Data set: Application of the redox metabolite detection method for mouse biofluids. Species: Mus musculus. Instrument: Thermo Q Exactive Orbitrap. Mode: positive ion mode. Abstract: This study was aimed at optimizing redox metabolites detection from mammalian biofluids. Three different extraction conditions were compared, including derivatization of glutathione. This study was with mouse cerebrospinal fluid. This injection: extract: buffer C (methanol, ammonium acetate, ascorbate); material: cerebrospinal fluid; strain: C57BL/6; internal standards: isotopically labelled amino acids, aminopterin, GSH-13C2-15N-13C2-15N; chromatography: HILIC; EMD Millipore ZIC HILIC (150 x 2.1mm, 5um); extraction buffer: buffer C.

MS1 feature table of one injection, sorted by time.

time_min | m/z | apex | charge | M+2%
5.29 | 183.138 | 2.6e4 | - | -
5.29 | 370.431 | 2.5e4 | - | -
5.29 | 280.162 | 2.4e4 | - | -
5.29 | 166.071 | 2.3e4 | - | -
5.29 | 122.096 | 2.0e4 | - | -
5.32 | 228.098 | 3.9e4 | - | -
5.32 | 225.196 | 2.4e4 | - | -
5.32 | 118.065 | 1.9e4 | - | -
5.35 | 129.066 | 5.4e4 | - | -
5.35 | 144.927 | 4.1e4 | - | -
5.35 | 449.293 | 2.4e4 | - | -
5.35 | 170.117 | 2.0e4 | - | -
5.37 | 159.028 | 7.0e4 | - | -
5.37 | 272.074 | 5.9e4 | - | -
5.37 | 186.185 | 3.0e4 | - | -
5.37 | 101.060 | 2.9e4 | - | -
5.37 | 124.039 | 2.9e4 | - | -
5.37 | 150.128 | 2.3e4 | - | -
5.37 | 752.513 | 2.1e4 | - | -
5.37 | 144.175 | 2.0e4 | - | -
5.37 | 235.154 | 1.7e4 | - | -
5.40 | 250.092 | 7.5e4 | - | -
5.40 | 143.154 | 5.9e4 | - | -
5.40 | 252.123 | 2.6e4 | - | -
5.40 | 433.108 | 2.3e4 | - | -
5.42 | 117.139 | 4.3e4 | - | -
5.42 | 125.107 | 2.4e4 | - | -
5.42 | 123.080 | 2.4e4 | - | -
5.42 | 305.303 | 2.4e4 | - | -
5.45 | 111.055 | 5.8e4 | - | -
5.45 | 493.349 | 5.7e4 | 1 | -
5.45 | 196.126 | 2.9e4 | - | -
5.45 | 200.045 | 2.6e4 | - | -
5.45 | 236.059 | 2.0e4 | - | -
5.47 | 444.308 | 2.9e4 | - | -
5.47 | 471.104 | 2.7e4 | - | -
5.47 | 193.122 | 2.3e4 | - | -
5.47 | 522.384 | 1.9e4 | - | -
5.50 | 181.040 | 3.1e4 | - | -
5.50 | 138.091 | 2.9e4 | - | -
